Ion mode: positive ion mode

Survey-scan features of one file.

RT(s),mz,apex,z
230,655.078,9.7e3,3
230,656.731,6.1e3,3
230,497.057,5.3e3,-
231,669.756,8.6e3,3
231,508.312,6.8e3,-
231,671.403,6.1e3,3
231,508.062,6.1e3,2
232,81.521,1.3e4,-
232,518.081,6.2e3,-
232,353.232,1.0e4,-
232,393.223,9.1e3,1
232,519.321,6.8e3,-
232,684.429,6.7e3,3
232,519.070,6.6e3,2
232,165.047,6.2e3,-
232,686.083,6.0e3,3
233,141.001,8.2e3,-
233,530.327,7.8e3,-
233,530.078,7.2e3,2
233,699.111,6.7e3,3
233,529.090,6.5e3,-
233,528.837,6.4e3,2
233,714.947,6.0e3,-
233,700.755,5.3e3,3
233,714.804,6.1e3,-
233,833.768,5.4e3,3
233,540.095,8.6e3,-
233,541.083,7.9e3,2
233,541.333,7.8e3,-
233,713.785,6.9e3,3
234,552.339,1.0e4,-
234,231.907,6.4e3,-
234,728.452,5.7e3,3
234,552.089,9.2e3,2
234,550.849,8.6e3,2
234,553.328,5.1e3,2
235,563.095,9.9e3,2
235,561.860,8.9e3,2
235,551.102,8.7e3,-
235,743.131,6.9e3,3
235,562.109,1.2e4,-
235,563.347,1.1e4,-
235,564.592,6.1e3,-
235,564.340,5.6e3,2
235,574.353,1.2e4,-
235,573.115,1.1e4,-
235,279.092,7.7e3,-
236,574.103,1.1e4,2
236,572.864,8.7e3,2
236,758.143,6.6e3,3
236,575.344,5.3e3,2
236,585.108,1.2e4,-
236,158.961,7.5e3,-
236,586.349,5.5e3,-
236,772.481,5.3e3,3
236,584.123,1.5e4,-
236,585.361,1.3e4,-
236,583.868,1.1e4,2
236,760.581,8.4e3,-
236,774.466,5.2e3,-
236,595.129,1.5e4,-
236,594.878,1.1e4,2
236,272.936,7.9e3,-
236,124.087,6.6e3,-
236,787.157,5.8e3,3
236,789.143,5.1e3,-
237,596.363,1.5e4,-
237,596.113,1.3e4,2
237,597.863,5.5e3,-
237,606.135,2.0e4,-
237,605.884,1.5e4,2
237,802.159,7.5e3,-
237,606.638,5.9e3,-
237,607.873,5.3e3,-
237,607.376,1.6e4,-
237,607.123,1.4e4,2
237,608.615,7.8e3,-
237,608.364,6.6e3,2
237,802.505,5.2e3,-
238,618.380,1.9e4,-
238,617.141,1.9e4,-
238,616.890,1.5e4,2
238,617.646,6.8e3,-
238,816.504,6.5e3,-
238,818.154,5.5e3,3
238,618.127,1.4e4,2
238,619.623,8.8e3,-
238,817.172,6.5e3,-
238,619.877,5.2e3,-
238,498.307,5.1e3,-
238,628.149,2.1e4,-
238,629.385,2.1e4,-
238,627.897,1.8e4,2
238,629.135,1.7e4,2
238,831.514,1.0e4,-
238,507.114,7.6e3,-
238,831.851,6.3e3,-
238,629.887,6.3e3,-
238,507.317,5.8e3,-
239,630.631,8.7e3,-
239,516.709,7.2e3,-
239,832.831,6.0e3,3
239,639.153,2.7e4,-
239,640.394,2.4e4,-
239,640.141,2.1e4,2
239,638.904,2.0e4,-
239,515.721,9.3e3,-
239,845.860,9.0e3,3
239,516.911,8.9e3,-
239,639.657,8.5e3,-
239,516.122,7.8e3,-
239,514.932,7.8e3,-
239,641.885,7.6e3,-
239,640.892,7.5e3,-
239,634.897,6.6e3,-
239,514.730,5.7e3,-
239,651.398,3.3e4,-
239,650.164,3.1e4,-
239,649.905,2.4e4,2
239,524.928,1.3e4,-
239,641.638,1.3e4,-
239,651.899,9.7e3,2
239,861.202,9.6e3,-
239,862.186,8.4e3,3
239,512.515,6.9e3,-
239,521.118,6.6e3,-
239,847.507,6.5e3,3
239,645.655,6.2e3,2
240,651.148,2.2e4,2
240,524.727,1.8e4,-
240,652.642,1.6e4,-
240,860.863,1.4e4,-
240,524.525,1.4e4,-
240,525.721,1.2e4,-
240,523.735,1.1e4,-
240,525.517,1.0e4,-
240,534.726,1.0e4,-
240,523.533,8.5e3,-
240,521.320,8.2e3,-
240,645.904,7.9e3,-
240,525.920,7.5e3,-
240,523.938,7.0e3,-
240,520.332,6.8e3,-
240,861.532,5.9e3,-
240,525.126,5.1e3,-
240,661.169,4.1e4,-
240,662.404,3.7e4,1
240,660.917,2.9e4,2
240,533.533,2.8e4,-
240,662.157,2.8e4,2
240,533.733,2.0e4,-
240,532.543,1.9e4,-
240,534.524,1.8e4,-
240,534.322,1.4e4,-
240,532.339,1.3e4,-
240,532.742,1.3e4,-
240,662.906,1.3e4,2
240,661.667,1.3e4,-
240,875.204,1.2e4,3
240,530.128,1.0e4,-
240,656.910,1.0e4,-
240,876.861,9.6e3,3
240,529.135,9.1e3,-
240,533.933,8.1e3,-
240,529.922,7.1e3,-
240,528.934,5.8e3,-
240,534.926,5.2e3,-
240,672.175,4.8e4,-
240,673.411,4.2e4,-
240,673.160,3.0e4,2
240,533.330,2.0e4,-
240,543.126,1.8e4,-
240,663.648,1.7e4,-
240,673.915,1.4e4,-
240,538.932,1.3e4,-
240,891.535,1.3e4,3
240,542.734,1.2e4,-
240,667.914,1.1e4,-
241,542.336,4.0e4,-
241,671.923,3.4e4,2
241,542.135,3.1e4,-
241,542.534,2.6e4,1
241,674.656,2.1e4,-
241,541.145,2.0e4,-
241,541.549,1.9e4,-
241,672.674,1.8e4,-
241,889.882,1.7e4,3
241,674.404,1.7e4,2
241,537.940,1.2e4,-
241,547.532,1.1e4,-
241,539.136,8.1e3,-
241,537.740,7.7e3,-
241,538.138,6.8e3,-
241,675.887,6.6e3,-
241,893.517,6.3e3,-
241,668.169,6.1e3,-
241,675.637,5.3e3,-
241,298.045,4.1e4,-
241,194.153,1.1e4,-
241,231.910,8.3e3,-
241,273.956,7.6e3,-
241,101.950,7.0e3,-
241,683.179,5.4e4,-
241,550.151,4.6e4,-
241,550.944,4.6e4,-
241,684.419,4.6e4,-
241,682.927,3.7e4,2
241,552.137,3.2e4,-
241,684.167,3.1e4,2
241,550.350,3.1e4,-
241,551.935,2.7e4,-
241,685.663,2.4e4,-
241,683.680,2.0e4,-
241,904.558,1.9e4,3
241,685.413,1.7e4,2
241,546.745,1.6e4,-
241,551.542,1.5e4,-
241,550.552,1.5e4,-
241,906.874,1.4e4,-
241,546.545,1.3e4,-
241,684.921,1.3e4,-
241,678.921,1.3e4,-
241,553.128,1.1e4,-
241,907.207,7.1e3,-
241,553.315,6.8e3,-
241,908.529,5.6e3,-
242,560.147,5.8e4,-
242,695.427,5.8e4,-
242,559.160,5.1e4,-
242,560.941,4.8e4,-
242,693.939,4.6e4,2
242,695.179,4.1e4,2
242,560.739,3.5e4,-
242,551.339,3.0e4,-
242,694.688,2.8e4,-
242,560.350,2.8e4,-
242,919.234,2.5e4,3
242,556.541,2.2e4,-
242,920.886,2.0e4,3
242,695.925,1.9e4,2
242,556.339,1.6e4,-
242,561.344,1.4e4,-
242,689.925,1.3e4,-
242,922.872,1.2e4,-
242,255.945,1.1e4,-
242,562.120,1.0e4,-
242,550.744,1.0e4,-
242,690.184,9.6e3,-
242,452.313,8.9e3,-
242,564.922,8.5e3,-
242,697.901,8.1e3,-
242,697.650,7.8e3,2
242,557.317,7.5e3,-
242,924.190,6.8e3,3
242,691.165,6.7e3,-
242,569.747,5.8e4,-
242,704.944,5.3e4,2
242,567.561,5.2e4,-
242,706.180,5.0e4,2
242,569.949,4.0e4,-
242,558.753,3.8e4,-
242,705.695,3.2e4,-
242,933.910,3.1e4,3
242,569.152,3.1e4,1
242,696.671,2.8e4,-
242,565.349,2.6e4,1
242,568.164,2.5e4,-
242,706.934,2.5e4,-
242,935.562,2.4e4,3
242,700.933,1.8e4,-
242,565.547,1.8e4,-
242,564.554,1.6e4,-
242,570.926,1.2e4,-
242,937.214,1.1e4,3
242,582.331,1.0e4,-
242,708.655,8.8e3,2
242,573.725,8.0e3,-
242,583.327,7.7e3,-
242,692.420,7.3e3,-
242,571.126,7.2e3,-
242,279.092,6.5e3,-
242,699.403,5.7e3,-
242,567.322,5.7e3,-
242,574.722,5.3e3,-
242,717.190,5.4e4,2
242,569.544,4.5e4,-
242,577.958,3.9e4,-
242,707.676,3.4e4,-
242,716.699,3.1e4,-
242,707.426,2.5e4,2
242,573.950,2.3e4,-
242,579.542,2.1e4,-
242,564.358,2.1e4,-
242,570.524,1.7e4,1
242,578.155,1.4e4,-
242,589.954,1.2e4,-
242,719.180,1.1e4,-
242,566.549,1.1e4,-
242,708.907,1.1e4,-
242,583.530,9.3e3,-
242,582.529,7.9e3,-
242,579.927,7.1e3,-
242,938.866,7.1e3,3
242,711.408,5.6e3,-
243,578.350,5.2e4,-
243,578.752,5.0e4,-
243,715.950,5.0e4,2
243,948.584,3.7e4,3
243,718.680,3.5e4,-
243,964.909,3.3e4,3
243,576.970,3.3e4,-
243,573.161,3.0e4,-
243,950.236,2.9e4,1
243,950.901,2.8e4,-
243,574.150,2.7e4,1
243,717.939,2.7e4,-
243,718.430,2.6e4,2
243,578.954,2.2e4,-
243,582.753,2.1e4,-
243,574.349,1.8e4,-
243,572.958,1.7e4,-
243,711.938,1.6e4,-
243,953.860,1.4e4,3
243,721.160,1.3e4,2
243,719.910,1.2e4,1
243,719.665,1.0e4,2
243,953.538,1.0e4,-
243,710.160,9.4e3,-
243,711.688,9.2e3,-
243,574.927,8.5e3,-
243,579.129,8.5e3,1
243,951.570,7.6e3,-
243,580.326,7.5e3,-
243,585.774,4.3e4,-
243,963.258,3.9e4,3
243,582.957,3.6e4,1
243,581.967,3.5e4,-
243,587.759,2.8e4,-
243,728.943,2.8e4,2
243,583.156,2.5e4,1
243,722.945,2.0e4,-
243,581.766,1.8e4,-
243,966.561,1.7e4,3
243,586.957,1.6e4,-
243,588.538,1.6e4,-
243,600.141,1.3e4,-
243,723.198,1.3e4,-
243,721.416,1.1e4,-
243,592.331,1.0e4,-
243,589.754,9.6e3,-
243,589.134,9.4e3,-
243,967.569,9.2e3,-
243,588.736,9.0e3,-
243,492.295,8.7e3,-
243,594.578,5.2e4,-
243,590.769,4.6e4,-
243,591.764,4.2e4,1
243,977.932,4.2e4,3
243,596.562,4.0e4,-
243,729.690,3.9e4,-
243,979.587,3.6e4,3
243,590.968,2.8e4,-
243,588.349,2.7e4,-
243,582.165,2.6e4,-
243,591.556,2.6e4,-
243,595.767,2.2e4,-
243,733.951,1.8e4,-
243,732.167,1.6e4,2
243,607.361,1.5e4,-
243,968.217,1.3e4,3
243,732.417,1.3e4,-
243,730.918,1.2e4,1
243,734.202,1.2e4,-
243,730.667,1.1e4,2
243,592.162,1.1e4,-
243,740.692,4.4e4,-
243,591.964,2.8e4,-
243,604.575,2.8e4,-
243,596.942,2.7e4,1
243,983.221,2.5e4,-
243,597.342,2.4e4,-
243,743.174,2.1e4,2
243,983.558,1.9e4,-
243,608.749,1.9e4,-
243,599.143,1.7e4,-
243,741.924,1.5e4,-
243,616.366,1.5e4,-
243,592.540,1.4e4,-
243,597.542,1.4e4,-
243,741.672,1.4e4,2
243,742.922,1.3e4,2
243,981.240,1.3e4,3
243,498.811,1.1e4,-
243,496.965,1.1e4,-
243,596.742,1.0e4,-
243,983.879,9.0e3,-
243,597.740,8.5e3,-
243,734.922,7.8e3,-
244,599.576,4.8e4,-
244,600.566,4.5e4,1
